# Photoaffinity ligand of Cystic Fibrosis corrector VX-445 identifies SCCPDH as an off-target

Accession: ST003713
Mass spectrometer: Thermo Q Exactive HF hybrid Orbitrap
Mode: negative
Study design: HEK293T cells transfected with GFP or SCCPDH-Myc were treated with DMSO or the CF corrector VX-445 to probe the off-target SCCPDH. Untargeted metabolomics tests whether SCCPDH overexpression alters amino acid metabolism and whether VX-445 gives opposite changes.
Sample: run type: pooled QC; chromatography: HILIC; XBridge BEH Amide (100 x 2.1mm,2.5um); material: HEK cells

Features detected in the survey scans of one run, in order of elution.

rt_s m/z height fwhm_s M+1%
2 336.859 8.7e5 3 9
2 146.938 1.3e6 4 -
8 112.985 3.0e5 4 -
14 132.867 3.3e5 6 -
22 112.985 3.3e5 15 -
23 116.928 3.5e5 8 -
24 106.041 3.2e5 1 -
26 116.928 3.6e5 4 -
26 112.985 3.1e5 3 -
28 112.985 3.2e5 26 -
31 116.928 3.6e5 6 -
35 116.928 3.6e5 11 -
47 106.041 3.4e5 1 -
55 132.867 2.7e5 41 -
59 112.985 3.3e5 5 -
59 106.040 3.8e5 1 -
69 112.985 3.5e5 11 -
70 112.985 3.5e5 2 -
72 655.161 6.2e5 4 59
72 581.141 5.3e5 4 52
72 507.122 3.5e5 4 41
72 165.040 4.9e6 4 5
72 149.009 1.1e6 4 4
72 375.053 9.3e5 4 17
72 166.040 5.1e5 4 8
72 433.103 2.6e5 4 32
72 387.098 2.5e5 4 31
73 313.079 3.9e6 5 22
73 91.022 8.9e5 3 5
73 329.047 6.4e5 4 13
73 729.180 4.7e5 4 64
73 803.199 3.3e5 4 76
73 419.051 5.9e5 7 31
73 521.083 4.5e5 5 53
73 87.003 3.1e6 4 -
73 371.066 8.5e5 4 28
73 224.027 4.0e5 10 11
73 359.084 2.7e5 4 24
73 239.060 5.7e6 6 -
73 223.028 2.9e6 10 -
73 240.058 7.9e5 6 11
73 86.007 7.4e5 3 -
73 241.057 6.7e5 6 -
73 112.985 2.9e5 5 -
73 225.025 2.8e5 10 -
74 447.064 1.5e6 5 36
74 91.022 7.7e5 3 -
74 345.032 3.6e5 5 24
74 285.065 2.8e5 5 -
74 293.179 2.5e5 5 21
74 225.007 6.1e5 9 -
74 507.031 2.6e5 7 44
74 299.043 2.5e5 4 17
74 265.148 8.4e5 4 12
74 116.928 2.5e5 13 -
75 297.047 1.8e6 4 -
75 339.200 1.4e6 4 21
75 298.047 3.6e5 4 -
75 325.184 2.6e6 4 20
75 373.045 2.5e6 5 30
75 315.058 3.3e5 4 -
76 433.012 2.7e5 10 34
76 375.042 4.3e5 4 22
77 311.169 3.1e6 5 17
77 138.019 4.4e5 4 7
77 297.153 1.2e6 5 17
78 106.040 8.8e5 3 -
78 112.985 2.8e5 2 -
79 287.045 3.7e5 4 -
79 241.039 7.3e5 4 -
79 145.051 5.2e5 4 11
79 301.023 3.5e5 4 14
79 121.029 2.8e5 4 -
80 299.027 2.8e6 4 -
80 300.026 5.4e5 4 -
80 171.102 2.4e5 7 13
81 242.176 1.9e6 4 14
81 173.118 1.3e6 4 11
82 228.160 2.6e5 4 15
84 187.097 7.6e5 5 10
85 214.145 2.5e5 3 12
86 173.081 2.8e5 6 11
87 225.008 2.8e6 3 -
87 226.007 3.8e5 3 13
87 301.006 3.3e5 3 -
87 227.004 2.9e5 3 -
87 289.024 4.1e5 3 -
88 357.011 9.1e5 3 17
88 433.010 3.9e5 3 22
88 509.007 2.7e5 3 32
88 497.168 5.6e5 3 30
88 213.025 2.6e5 3 -
88 112.985 4.9e6 3 2
88 573.391 1.4e6 3 29
88 302.985 2.8e5 8 -
88 485.338 2.7e5 3 27
89 248.080 3.8e5 4 27
89 353.049 5.0e5 4 23
89 159.066 2.6e5 6 -
100 97.066 3.7e5 4 7
100 159.066 5.1e5 5 8
103 103.040 6.6e5 2 4
104 129.055 2.7e5 6 -
105 131.034 4.8e5 5 7
106 244.087 1.0e6 5 -
106 307.112 4.3e5 5 14
106 291.099 3.1e5 5 -
106 245.093 1.7e7 5 12
106 491.195 2.0e6 4 31
107 231.932 3.7e5 11 -
109 202.108 4.4e5 5 10
109 192.066 7.2e5 4 11
109 353.049 2.7e5 11 -
110 117.055 3.0e5 7 7
110 112.985 3.3e5 3 -
111 129.055 1.3e6 5 8
116 117.019 9.2e6 3 5
116 73.029 6.8e5 5 4
117 110.975 2.6e5 7 -
119 106.041 4.2e5 2 -
119 137.035 2.6e5 7 8
119 243.899 7.4e6 10 -
119 241.899 3.7e6 11 -
119 245.895 2.9e6 10 -
120 129.055 7.6e5 4 -
120 146.965 7.4e5 12 -
120 195.906 6.1e5 11 -
120 247.892 4.0e5 10 12
120 103.920 2.6e5 10 -
120 239.904 2.5e5 10 -
121 240.902 3.4e5 10 -
124 129.055 5.2e5 1 -
124 214.880 4.7e5 14 -
125 129.055 4.4e5 2 -
127 281.099 5.8e5 3 10
127 190.054 2.7e5 6 9
128 218.103 3.3e6 6 10
129 133.991 3.5e5 11 4
130 244.100 3.0e5 5 11
131 112.985 3.0e5 12 -
133 106.041 3.3e5 1 -
134 159.008 5.0e5 13 -
134 203.021 2.6e5 13 -
134 158.012 3.8e5 13 -
134 104.021 3.2e5 6 -
134 248.025 2.9e5 10 -
134 249.021 2.9e5 10 -
135 105.017 6.3e5 13 -
136 204.017 1.1e6 12 -
136 205.014 1.5e6 13 -
136 112.985 2.9e5 3 -
137 115.039 3.8e5 14 6
142 112.985 3.1e5 7 -
145 89.024 1.3e6 1 -
145 203.034 4.6e5 2 11
145 202.038 3.8e5 2 -
146 106.040 4.5e5 1 -
147 89.021 5.1e5 1 -
147 114.024 3.7e5 8 -
147 115.020 1.3e6 7 -
147 161.026 3.9e5 7 -
148 187.041 3.2e7 7 7
148 186.045 8.4e6 7 5
148 90.028 6.6e6 2 -
149 179.056 5.1e5 6 -
149 89.024 2.0e8 2 -
149 201.038 9.8e5 12 8
149 87.009 4.1e5 6 -
150 91.029 1.3e6 6 -
150 231.967 3.1e5 5 -
150 71.014 2.7e5 7 -
150 232.975 2.5e5 13 -
150 90.028 6.9e6 5 2
152 89.024 1.4e8 3 -
154 89.008 2.5e5 2 -
155 243.968 4.6e5 25 -
156 112.985 3.8e5 16 -
157 89.024 6.3e7 3 -
159 90.028 1.6e6 2 -
160 129.019 3.5e5 3 -
160 173.009 1.2e6 5 7
160 161.045 3.7e5 6 9
161 91.029 2.5e5 1 -
161 129.019 3.0e5 3 -
163 112.985 3.1e5 2 -
165 89.024 2.7e7 3 -
166 90.028 8.4e5 5 2
166 130.050 8.1e5 5 7
167 88.040 2.8e5 5 -
167 89.025 2.1e7 1 -
168 89.024 2.3e7 3 -
168 189.057 6.4e5 11 -
171 89.024 1.9e7 3 3
172 112.985 3.4e5 9 -
174 90.028 5.1e5 3 -
176 134.046 7.1e5 10 -
177 89.024 1.3e7 3 -
177 112.985 3.1e5 4 -
177 89.024 1.2e7 2 -
179 89.024 1.1e7 5 3
